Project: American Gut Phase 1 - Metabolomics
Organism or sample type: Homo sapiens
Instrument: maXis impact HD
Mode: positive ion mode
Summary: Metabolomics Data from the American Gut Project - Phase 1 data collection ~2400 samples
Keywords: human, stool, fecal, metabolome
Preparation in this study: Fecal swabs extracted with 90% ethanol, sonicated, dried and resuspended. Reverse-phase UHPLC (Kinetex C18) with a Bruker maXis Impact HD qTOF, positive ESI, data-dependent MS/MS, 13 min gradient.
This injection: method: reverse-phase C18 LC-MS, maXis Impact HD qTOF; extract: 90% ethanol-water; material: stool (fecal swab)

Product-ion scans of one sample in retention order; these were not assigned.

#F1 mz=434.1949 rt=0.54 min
strong (>30%): 156.1217 201.0691 252.0760 306.1222
medium (5-30%): 138.0537 143.0688 144.0096 151.0795 169.0967 177.1671 183.1102 185.0458 203.0602 207.0251 210.0427 211.1552 215.1023 231.8886 232.8607 234.0946 240.1681 243.0555 257.1955 267.8770 268.9898 290.1004 308.2076 316.0628 321.1029 327.1340 355.0649 387.2492 390.9835 392.1761 394.1644 419.1648

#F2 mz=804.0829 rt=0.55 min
strong (>30%): 183.0597 644.0132
medium (5-30%): 98.1364 188.1604 203.0891 216.0004 291.1150 305.0879 305.9283 362.1624 413.9643 437.2458 441.9003 519.2068 523.1415 534.1192 540.0567 603.0803 622.0547 641.6935 645.0052 646.0166 699.0693
weak (<5%): 221.0984 237.0211 349.9120 474.9097 507.8998 552.0161 594.1392 600.5237 625.1665 634.9918 645.4916 686.4413 802.4661

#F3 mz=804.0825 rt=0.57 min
strong (>30%): 183.0605 644.0051
medium (5-30%): 143.0673 145.0502 185.1125 267.0840 425.0127 463.9303 479.1802 479.9700 481.1736 495.9602 511.1318 558.5424 585.1926 614.0374 622.0356 645.0169 658.1896 661.7597 760.0959
weak (<5%): 325.0399 423.1473 438.9969 444.0771 454.8478 470.4646 530.1754 539.9993 551.1680 586.0956 595.1102 658.8764 666.3300 668.0601 736.9797

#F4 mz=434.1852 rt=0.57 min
strong (>30%): 434.1886
medium (5-30%): 111.0443 126.0949 127.0844 144.0446 151.0816 155.0253 201.0745 229.0635 240.1621 271.0872 272.1371 285.1111 300.1489 307.1200 308.1182 324.1529 331.0955 352.9647 354.1276 363.1147 369.0928 377.1985 379.1558 390.1739 394.1687 418.1736
weak (<5%): 127.0341 132.1017 169.0977 187.0062 252.0818 257.1983 258.1097 310.1353 414.1363

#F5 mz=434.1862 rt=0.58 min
strong (>30%): 434.1880
medium (5-30%): 127.0840 155.1284 169.0950 201.0692 202.0885 269.9767 306.1180 357.1718 392.1745 432.2268
weak (<5%): 95.0876 126.0995 143.0724 144.0450 153.0678 164.1171 166.0528 175.0260 176.0678 198.0849 230.1261 241.1786 251.0701 253.1613 254.1209 254.1708 264.1257 299.1423 310.1269 314.0238 331.2160 356.0151 357.0583 391.0855 432.1788

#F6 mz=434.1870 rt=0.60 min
strong (>30%): 434.1910
medium (5-30%): 112.1034 127.0863 145.1549 169.0961 170.1013 174.0064 193.0472 201.0712 240.1757 267.0766 287.1183 290.2713 306.1257 323.1603
weak (<5%): 111.1002 174.9944 181.1496 184.0785 212.1618 216.0917 217.1019 218.1012 261.0334 273.1520 287.0321 289.1673 301.1633 316.2013 322.1548 346.0949 347.1571 364.1976 370.0737 394.1742 397.3911

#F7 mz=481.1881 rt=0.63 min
strong (>30%): 481.1842
medium (5-30%): 120.0806 142.9996 163.1015 166.0774 175.0917 199.9160 222.1082 247.1276 259.9902 276.0825 287.0362 293.1255 301.1240 317.1736 319.1335 321.1282 323.0845 328.1512 331.0121 335.1476 346.0599 363.2034 373.0107 388.0788 421.1612 448.1158 462.1848 479.1928
weak (<5%): 296.1273 310.9772 315.1209

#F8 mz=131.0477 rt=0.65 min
strong (>30%): 86.0952 103.0522
medium (5-30%): 87.0433 131.0461

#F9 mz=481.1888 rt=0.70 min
strong (>30%): 481.1893
medium (5-30%): 166.0814 239.0190 463.1807
weak (<5%): 114.9472 148.9975 162.0725 167.0880 179.0548 211.0972 222.0399 224.0993 244.9682 273.8957 298.1225 300.0960 300.1352 301.0581 318.9861 330.0958 345.9041 377.1029 392.1102 421.1393 421.1757 462.1044 479.2124

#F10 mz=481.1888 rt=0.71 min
strong (>30%): 481.1866
medium (5-30%): 166.0848 421.1690 463.1715
weak (<5%): 120.0787 129.0538 188.0643 208.0548 211.0951 222.8781 225.9758 236.0899 249.0732 257.0060 259.1406 261.0821 280.0139 287.0367 294.9062 297.1328 300.0839 303.0308 315.1031 315.1370 319.9106 329.1017 336.1673 344.1711 350.1971 359.0547 423.1726 433.1347 475.7163

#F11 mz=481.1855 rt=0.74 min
strong (>30%): 481.1881
medium (5-30%): 120.0778 166.0857 463.1838
weak (<5%): 182.0760 203.1174 214.9231 222.0395 227.0656 232.0838 239.0025 250.0562 257.0304 267.0713 267.0972 296.0395 297.1097 299.1353 305.1281 307.1188 313.8400 313.9200 317.0926 319.0606 348.0244 364.1045 389.9446 408.1048 421.1704 431.7861

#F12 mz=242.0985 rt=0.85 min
strong (>30%): 242.0997
medium (5-30%): 84.9587 97.0244 98.0145 126.0174 154.0451 155.0861 160.0032 161.1091 169.0759 171.1092 195.1248 198.0689 223.0893 224.0856 225.0773

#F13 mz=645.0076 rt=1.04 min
strong (>30%): 339.9083 643.2576
medium (5-30%): 196.8786 301.0563 329.0214 348.0968 366.0307 377.0895 390.8019 392.8148 424.1434 436.0992 456.0927 459.0285 471.9363 497.0815 508.5232 541.1646 547.6567 611.0717 624.7326 630.6141 631.1550 636.0032 642.2047 643.1842 645.0016

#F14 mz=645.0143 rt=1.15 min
strong (>30%): 336.7249 356.9248 363.9314 407.0300 448.4592 486.9318 489.1042 503.3523 504.2180 583.6476 643.2487 645.0067
medium (5-30%): 292.9021 311.0817 342.1289 352.0782 403.9691 438.8587 463.1372 475.0924 479.0958 483.0741 499.2798 515.0079 515.0662 521.0153 542.8261 565.4406 584.0174 637.9664

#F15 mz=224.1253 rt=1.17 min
strong (>30%): 165.0535 224.1275
medium (5-30%): 81.0746 110.1024 118.9419 122.0316 149.0065 153.0452 161.9656 166.0545 172.0720 180.0646 180.1249 182.9563

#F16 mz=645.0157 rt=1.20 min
strong (>30%): 643.2439 645.0125
medium (5-30%): 255.1393 259.1211 268.0413 311.0442 311.1317 345.0590 404.9430 413.8650 421.8937 423.1691 444.8186 456.8696 502.4707 512.0643 531.8752 563.7927 641.4946 643.1729

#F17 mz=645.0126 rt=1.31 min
strong (>30%): 643.2346 645.0143
medium (5-30%): 147.0006 175.0319 236.8698 240.0775 249.9892 260.1340 266.1000 311.9402 331.2862 333.1753 345.0821 436.9962 457.1855 463.1873 513.1249 516.1951 525.8412 547.1089 565.0793 596.8452 637.5676

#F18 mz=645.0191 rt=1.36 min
strong (>30%): 643.2501 645.0113
medium (5-30%): 176.1066 190.9998 201.0709 282.9760 285.9935 320.8711 326.1710 365.7677 376.8495 378.1466 378.7496 440.8348 489.5633 516.0745 533.0247 559.1776 606.9365 622.0510 623.0123

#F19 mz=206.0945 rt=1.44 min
strong (>30%): 146.0579 188.0705
medium (5-30%): 116.0608 118.0647 144.0776 170.0608 188.0378 189.0708
weak (<5%): 110.0978 119.0662 130.0687 132.0785 134.0090 142.0675 147.0582 159.0725 159.0891 164.9730 174.9925 178.1176 190.1093 194.9957 206.0942

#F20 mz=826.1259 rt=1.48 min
strong (>30%): 188.0664 205.0944 622.0260
medium (5-30%): 144.0793 175.0288 205.0687 221.1062 227.9251 254.9226 265.0306 289.9419 310.9448 330.6729 330.9033 330.9377 333.9579 363.1397 393.9674 415.9737 455.9821 524.6588 540.0042 567.5051 589.6291 605.0756 623.0280 638.5566 644.0270 661.1290 666.1520 691.0461 699.4667 713.9384 719.0960 730.8735 761.7788

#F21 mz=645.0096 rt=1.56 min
strong (>30%): 143.0734 227.0824 518.6110 561.0527 586.4305 594.5613 643.2381 645.0048
medium (5-30%): 227.9249 398.0866 401.9264 447.0776 463.9946 538.0203 565.1845 603.2380 618.9813 622.0256

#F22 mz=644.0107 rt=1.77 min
strong (>30%): 644.0128
medium (5-30%): 199.0271 231.9497 240.0723 242.1308 257.1190 268.9883 277.1596 297.0288 330.1113 331.8876 343.9748 377.1484 393.1218 394.9557 400.9398 425.1510 439.0341 439.9695 451.1194 457.0833 465.0846 470.1949 477.8069 481.1762 529.0969 532.9550 538.0316 541.0149 545.5410 559.1639 563.5646 579.9515 582.0103 602.0244 640.9880

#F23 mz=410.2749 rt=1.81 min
strong (>30%): 172.1318
medium (5-30%): 137.0948 154.1216 155.1260 173.1338
weak (<5%): 120.0817 164.1033 172.0979 174.1302 197.0139 219.1042 238.1330 268.9933 369.7033 392.1592

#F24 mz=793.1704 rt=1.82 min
strong (>30%): 172.1310
medium (5-30%): 154.1202 173.1371
weak (<5%): 137.0954 155.1227 172.0872 174.1393 299.0221 620.0034 623.0304

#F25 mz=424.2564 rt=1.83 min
strong (>30%): 172.1315
medium (5-30%): 133.0340 154.1194 161.1304 173.1329 216.0543 255.0609 280.0117 329.9991 337.0991 348.9264 356.1972 367.3341 407.3143 422.1816
weak (<5%): 155.1246 207.0528 234.0574 241.0803 279.1268 289.9542 408.1249 419.0938

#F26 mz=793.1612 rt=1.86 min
strong (>30%): 172.1320
medium (5-30%): 119.0852 137.0931 154.1208 173.1337
weak (<5%): 136.1090 178.1038 305.1553 321.0991 362.0633 430.1729 480.0777 623.1193 679.1628

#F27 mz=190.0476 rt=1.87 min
strong (>30%): 190.0474
medium (5-30%): 107.0493 120.0733 122.9361 133.0679 139.0472 144.0425 162.0546 172.0235 179.0821
weak (<5%): 107.9606 121.0752 165.9540 167.9731

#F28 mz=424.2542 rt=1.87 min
strong (>30%): 172.1299
medium (5-30%): 127.0427 137.0959 153.0626 154.1214 158.0578 183.1035 191.0667 197.1011 211.1371 227.1014 240.0845 291.0999 297.0909 340.1214 355.2068 415.0694 422.1408
weak (<5%): 136.0601 161.0818 173.1067 175.0732 213.7603 234.1356 258.0298 286.1125 289.0238 289.1568 293.0847 304.1111 319.1569 379.2992 399.2330 419.1015

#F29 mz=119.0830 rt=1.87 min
strong (>30%): 91.0538 119.0844
medium (5-30%): 78.9872 103.0506 103.9533

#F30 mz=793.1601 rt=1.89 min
strong (>30%): 172.1312
medium (5-30%): 154.1224 173.1339
weak (<5%): 91.1057 119.0845 137.0925 172.0955 174.1392 483.3483

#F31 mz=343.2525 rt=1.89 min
strong (>30%): 172.1320
medium (5-30%): 119.0468 125.0589 134.0611 137.0952 154.1198 173.1353
weak (<5%): 111.1159 119.0818 133.0701 150.1066 154.0171 155.1348 171.0594 173.0778 189.0247 195.0346 224.1018 239.1358 240.1434 241.1312 246.1089 280.9508 282.0432 321.1510 324.1475 325.1113 326.1229

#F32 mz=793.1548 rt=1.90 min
strong (>30%): 172.1315
medium (5-30%): 154.1223 173.1347
weak (<5%): 155.1014 174.1400

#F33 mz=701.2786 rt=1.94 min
strong (>30%): 701.2841
medium (5-30%): 172.1377 185.0821 203.0849 210.0769 213.9907 308.0743 308.1522 314.9513 329.2007 362.4421 363.0154 364.1659 402.1350 470.8622 481.1860 527.1360 554.0123 585.0747 585.2020 644.0103 685.2267 698.2214
weak (<5%): 213.0441 221.1021 263.0052 386.1766 405.1295 434.0833 441.2081 472.8660 519.2259 538.0825

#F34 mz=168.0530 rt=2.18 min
strong (>30%): 168.0517
medium (5-30%): 84.9581 108.9583 113.9626 125.9841 126.0365 128.1297 133.9825 146.0462 148.0535 151.0909 155.0445
weak (<5%): 116.9652 159.0292

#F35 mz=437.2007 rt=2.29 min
strong (>30%): 223.0710 294.1447 322.1394 437.2006
medium (5-30%): 116.0683 120.0410 131.1150 136.0343 161.0659 167.0814 195.0746 197.1315 215.0973 215.1337 223.0363 239.1323 258.0349 260.1479 277.1752 282.0784 294.1114 295.1444 297.9820 302.0553 307.0757 321.1256 324.1460 345.1398 348.1721 358.0797 358.1102 374.6547 417.0965 429.0551 430.1945 435.0953

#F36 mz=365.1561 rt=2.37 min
strong (>30%): 363.1615
medium (5-30%): 305.1520 365.1552

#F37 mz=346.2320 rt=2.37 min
strong (>30%): 89.0587 133.0848 327.1999
medium (5-30%): 177.1107 221.1385 328.2043 329.2047 344.2267
weak (<5%): 90.0626 134.0876 178.1127 239.1479 283.1721 309.1887

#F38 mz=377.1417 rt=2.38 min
strong (>30%): 377.1418
medium (5-30%): 319.1324
weak (<5%): 81.0297 127.0322 136.0366 141.1105 146.0558 148.1149 150.0382 159.0301 163.0278 166.9761 178.1173 184.1344 189.0231 201.1050 216.1366 221.1074 233.0706 256.0678 279.1084 291.0361 292.0780 296.6791 299.1198 300.1142 303.1419 309.9543 310.8585 316.1141 320.6569 335.3840 342.8639 355.1071 359.1878 375.1667

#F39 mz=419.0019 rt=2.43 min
strong (>30%): 419.0040
medium (5-30%): 82.0715 89.0552 123.0463 126.0894 130.0561 142.1009 145.0006 164.0026 186.1008 200.9876 203.0674 212.0493 219.9723 238.9848 240.9798 243.1100 259.1190 261.1332 285.0832 285.1162 288.1464 295.0796 317.9928 319.0041 333.0198 346.1583 365.3168 384.1951 385.1493 387.1777 397.9114 400.1802 401.2417 417.1066 417.1481

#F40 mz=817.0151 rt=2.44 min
strong (>30%): 419.0027 421.0005
medium (5-30%): 221.0181 238.9843 240.9814 420.0016 422.0057 422.9967
weak (<5%): 218.9706 255.0158 290.9994 318.9961 335.1386 417.9897 418.1291 418.4947 424.0013 617.9980
